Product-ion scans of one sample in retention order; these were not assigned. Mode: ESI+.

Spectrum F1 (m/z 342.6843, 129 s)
(72.011 3%),(99.015 75%),(100.018 5%),(100.083 9%),(114.064 31%),(128.082 100%),(129.085 6%),(142.062 14%),(149.061 5%),(155.041 14%),(156.080 36%),(164.085 80%),(165.089 7%),(241.178 3%),(268.136 3%),(269.174 6%),(290.129 6%)

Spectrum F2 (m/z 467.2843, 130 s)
(100.081 1%),(113.032 4%),(119.060 1%),(136.052 1%),(137.032 1%),(137.109 1%),(147.057 5%),(164.086 6%),(165.071 1%),(168.080 3%),(169.083 1%),(179.121 1%),(199.127 3%),(210.166 1%),(228.180 6%),(321.208 1%),(329.176 2%),(331.187 2%),(335.225 1%),(337.275 2%),(342.232 2%),(343.191 28%),(344.192 6%),(345.206 2%),(350.258 1%),(355.292 2%),(402.260 1%),(434.287 1%),(465.264 1%),(467.284 100%)

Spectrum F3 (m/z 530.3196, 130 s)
(98.033 3%),(99.015 23%),(105.042 3%),(121.039 3%),(128.082 3%),(142.924 3%),(153.030 4%),(156.080 7%),(164.085 100%),(165.086 13%),(178.028 3%),(190.067 3%),(210.130 8%),(223.124 3%),(248.117 11%),(250.094 10%),(251.104 3%),(262.129 6%),(263.142 4%),(269.174 6%),(276.110 8%),(277.115 4%),(278.096 4%),(290.127 50%),(291.128 7%),(321.207 3%),(403.219 4%),(405.200 3%),(432.279 3%),(442.257 3%),(496.244 7%),(530.313 3%)

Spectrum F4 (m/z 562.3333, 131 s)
(121.035 2%),(178.103 3%),(238.133 2%),(275.115 5%),(288.146 9%),(289.145 5%),(306.194 3%),(316.144 4%),(320.170 3%),(344.174 12%),(345.177 3%),(346.154 2%),(360.170 3%),(374.189 2%),(416.197 18%),(416.304 3%),(417.203 6%),(424.253 2%),(430.213 2%),(442.252 2%),(442.283 4%),(456.268 5%),(457.271 2%),(460.300 2%),(502.312 18%),(503.321 4%),(512.291 9%),(513.300 4%),(514.316 4%),(515.315 2%),(520.321 2%),(530.312 8%),(531.314 4%),(544.324 21%),(545.328 10%),(562.334 100%)

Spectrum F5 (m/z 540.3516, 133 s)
(83.053 4%),(119.060 3%),(122.034 9%),(133.076 10%),(135.055 3%),(150.107 3%),(151.089 3%),(160.089 4%),(161.075 35%),(161.109 4%),(162.077 8%),(178.102 100%),(179.086 12%),(179.105 13%),(180.091 3%),(193.103 3%),(196.115 6%),(210.132 4%),(221.099 6%),(222.101 3%),(238.129 41%),(239.132 5%),(244.120 4%),(266.161 10%),(272.154 4%),(290.163 3%),(356.249 8%),(357.254 4%),(360.208 26%),(361.214 7%),(374.262 3%),(416.273 26%),(417.275 7%),(448.301 28%),(449.303 11%),(508.324 7%)

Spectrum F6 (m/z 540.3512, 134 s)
(83.054 5%),(95.056 3%),(119.058 3%),(122.034 9%),(133.076 13%),(135.091 4%),(147.057 3%),(150.106 4%),(151.089 5%),(160.090 6%),(161.074 45%),(161.109 3%),(162.078 7%),(178.103 100%),(179.088 12%),(179.105 15%),(181.105 3%),(193.102 3%),(196.115 5%),(204.084 6%),(206.137 3%),(210.131 4%),(221.102 7%),(238.128 45%),(239.133 6%),(266.162 11%),(272.153 4%),(356.251 15%),(360.209 30%),(361.212 8%),(392.238 3%),(416.272 36%),(417.278 9%),(448.302 29%),(449.306 8%),(508.327 4%)

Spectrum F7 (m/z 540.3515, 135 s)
(83.054 3%),(95.055 4%),(109.072 3%),(122.033 6%),(133.077 11%),(135.057 5%),(137.037 5%),(150.105 3%),(151.088 9%),(160.091 5%),(161.074 48%),(162.079 7%),(178.102 100%),(179.104 16%),(181.103 3%),(193.105 3%),(194.112 3%),(196.113 3%),(204.085 4%),(221.101 8%),(238.128 30%),(239.130 6%),(244.117 3%),(266.161 12%),(272.151 7%),(356.250 11%),(360.209 25%),(361.212 7%),(362.193 3%),(416.273 21%),(417.276 7%),(442.290 4%),(448.301 22%),(449.302 7%),(476.295 3%),(508.323 4%)

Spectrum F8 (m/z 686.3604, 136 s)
(99.015 4%),(100.083 3%),(121.038 5%),(162.070 4%),(164.086 22%),(165.089 3%),(190.067 11%),(222.097 2%),(232.082 2%),(248.114 5%),(250.093 100%),(251.096 15%),(252.097 2%),(262.130 2%),(276.112 5%),(278.090 75%),(279.093 13%),(290.127 15%),(291.130 3%),(403.215 6%),(405.195 65%),(406.200 18%),(407.201 2%),(532.299 31%),(533.303 10%)

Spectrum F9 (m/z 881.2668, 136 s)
(126.065 6%),(171.986 5%),(186.094 7%),(196.024 8%),(207.016 3%),(214.036 8%),(367.035 5%),(424.090 5%),(519.019 2%),(580.176 4%),(591.078 7%),(592.080 2%),(593.076 5%),(595.090 4%),(622.191 3%),(696.184 3%),(732.161 3%),(746.230 3%),(768.241 4%),(770.242 2%),(790.223 100%),(791.225 19%),(792.190 3%),(792.211 3%),(804.218 7%),(805.219 3%),(806.219 5%),(807.217 2%),(826.199 30%),(827.202 5%),(850.245 56%),(851.247 11%),(864.239 10%),(865.245 5%),(866.238 8%),(867.237 3%)

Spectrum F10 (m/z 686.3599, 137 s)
(99.015 2%),(100.083 3%),(121.038 4%),(162.070 5%),(164.086 14%),(190.067 11%),(222.097 3%),(248.113 5%),(250.093 100%),(251.097 14%),(276.111 4%),(278.090 72%),(279.093 13%),(290.127 10%),(403.217 5%),(405.196 62%),(406.199 16%),(407.200 2%),(532.299 28%),(533.304 11%)

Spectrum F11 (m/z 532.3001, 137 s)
(121.037 4%),(162.070 18%),(163.075 4%),(164.085 10%),(190.068 20%),(191.070 3%),(222.095 7%),(232.083 4%),(248.111 7%),(250.093 100%),(251.097 12%),(252.101 2%),(276.110 4%),(278.090 38%),(279.092 7%),(290.128 4%),(405.196 12%),(406.198 4%),(532.307 3%)

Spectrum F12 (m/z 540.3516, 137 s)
(95.056 3%),(122.033 8%),(133.077 14%),(135.057 4%),(137.037 6%),(147.057 4%),(150.106 6%),(151.090 10%),(160.091 6%),(161.074 46%),(162.080 5%),(163.089 4%),(165.106 5%),(178.103 100%),(179.087 13%),(179.105 11%),(181.103 4%),(193.105 5%),(194.109 4%),(196.114 7%),(204.084 5%),(221.101 4%),(238.128 25%),(266.161 17%),(272.152 8%),(356.250 9%),(360.209 29%),(361.211 10%),(362.186 5%),(374.254 4%),(416.274 22%),(417.280 4%),(448.301 16%),(449.305 7%),(476.297 6%),(508.324 7%)

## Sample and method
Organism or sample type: Moorena bouillonii
Acquired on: impact HD
Sample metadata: shrimp association: shrimp; latitude and longitude as deposited: 13.44 N, 144.64 E; setting: Guam; extract: dichloromethane-methanol (2:1); material: cyanobacterial biomass
Title: Moorena bouillonii extracts
